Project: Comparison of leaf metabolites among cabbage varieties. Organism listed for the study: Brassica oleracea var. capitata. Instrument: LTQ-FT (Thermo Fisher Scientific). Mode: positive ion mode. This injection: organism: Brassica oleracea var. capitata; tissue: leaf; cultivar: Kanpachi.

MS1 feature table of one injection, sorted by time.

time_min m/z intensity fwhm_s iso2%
50.88 539.622 1.5e4 16 -
50.88 726.344 1.3e4 16 -
50.88 1120.650 8.5e3 30 -
50.91 540.947 4.3e4 58 -
50.91 704.210 1.1e4 36 -
50.91 810.939 1.0e4 51 -
50.91 311.001 7.7e3 21 -
50.94 736.492 2.0e4 34 -
50.94 794.505 1.5e4 7 -
50.94 751.536 1.4e4 29 -
50.94 526.431 9.7e3 14 -
50.94 1124.796 7.2e3 23 -
50.97 768.525 1.1e4 19 -
50.97 235.187 7.0e3 18 -
51.00 589.483 2.5e4 27 -
51.00 1019.750 1.6e4 60 -
51.00 236.186 1.6e4 16 -
51.00 359.748 1.5e4 21 -
51.00 1359.813 1.2e4 18 -
51.00 1102.613 8.6e3 14 -
51.00 1139.733 7.6e3 40 -
51.00 810.956 4.9e3 18 -
51.02 738.479 2.7e4 18 -
51.02 1315.740 2.3e4 40 -
51.02 1101.633 1.4e4 83 -
51.02 612.290 1.1e4 9 -
51.02 726.298 9.3e3 27 -
51.02 615.488 8.5e3 7 -
51.05 308.000 3.7e4 12 -
51.05 828.657 1.5e4 27 -
51.05 768.547 1.5e4 29 -
51.05 702.537 1.1e4 19 -
51.05 782.557 9.7e3 20 -
51.05 1120.773 5.0e3 18 -
51.05 376.014 5.0e3 16 -
51.08 773.518 2.1e4 21 -
51.08 377.047 1.6e4 18 -
51.08 769.528 8.2e3 16 -
51.11 1085.693 1.6e4 27 -
51.11 1066.640 1.4e4 23 -
51.14 946.648 1.7e4 18 -
51.17 629.194 2.6e4 122 -
51.17 818.915 1.1e4 14 -
51.20 1101.768 8.7e3 51 -
51.23 810.337 7.2e3 16 -
51.26 336.326 4.0e4 15 -
51.26 1139.576 1.5e4 73 -
51.26 968.595 1.2e4 17 -
51.26 223.534 9.9e3 15 -
51.26 1123.507 7.5e3 18 -
51.29 376.021 2.3e4 29 -
51.29 658.510 2.1e4 22 -
51.29 796.521 1.7e4 17 -
51.29 1316.743 1.6e4 111 -
51.29 497.111 1.2e4 49 -
51.36 1122.646 2.0e4 17 -
51.36 266.233 1.1e4 11 -
51.36 615.485 5.5e3 15 -
51.39 1465.126 2.9e4 22 -
51.39 377.047 1.5e4 29 -
51.39 376.051 1.1e4 45 -
51.39 1102.634 6.7e3 22 -
51.42 1118.651 2.2e4 92 -
51.42 1133.743 1.8e4 30 -
51.42 1140.701 8.8e3 15 -
51.45 732.500 2.8e4 28 -
51.45 614.483 1.6e4 41 -
51.45 236.187 1.3e4 15 -
51.45 570.509 1.1e4 30 -
51.45 1140.587 1.1e4 44 -
51.45 734.532 7.7e3 24 -
51.45 727.303 4.9e3 20 -
51.48 309.997 4.1e4 24 -
51.48 1464.122 4.0e4 20 -
51.48 378.018 2.0e4 35 -
51.48 1140.575 1.3e4 83 -
51.51 382.029 3.6e4 49 -
51.51 1176.697 3.4e4 35 -
51.51 1340.838 3.3e4 35 -
51.51 646.503 9.7e3 38 -
51.54 733.533 2.9e4 28 -
51.54 777.233 1.3e4 54 -
51.57 1219.778 1.1e4 17 -
51.60 1176.195 2.5e4 39 -
51.60 810.940 8.1e3 17 -
51.60 611.301 6.2e3 18 -
51.63 570.458 2.2e4 64 -
51.63 811.375 1.4e4 26 -
51.63 1342.846 1.2e4 31 -
51.63 1139.730 8.9e3 39 -
51.63 612.208 5.9e3 13 -
51.63 554.192 4.7e3 13 -
51.66 754.545 2.6e4 35 -
51.66 776.234 2.3e4 110 -
51.66 727.341 9.9e3 20 -
51.69 311.995 1.4e4 87 -
51.72 794.505 1.4e4 9 -
51.72 1119.653 1.3e4 65 -
51.76 469.354 2.4e4 171 -
51.76 644.591 1.8e4 63 -
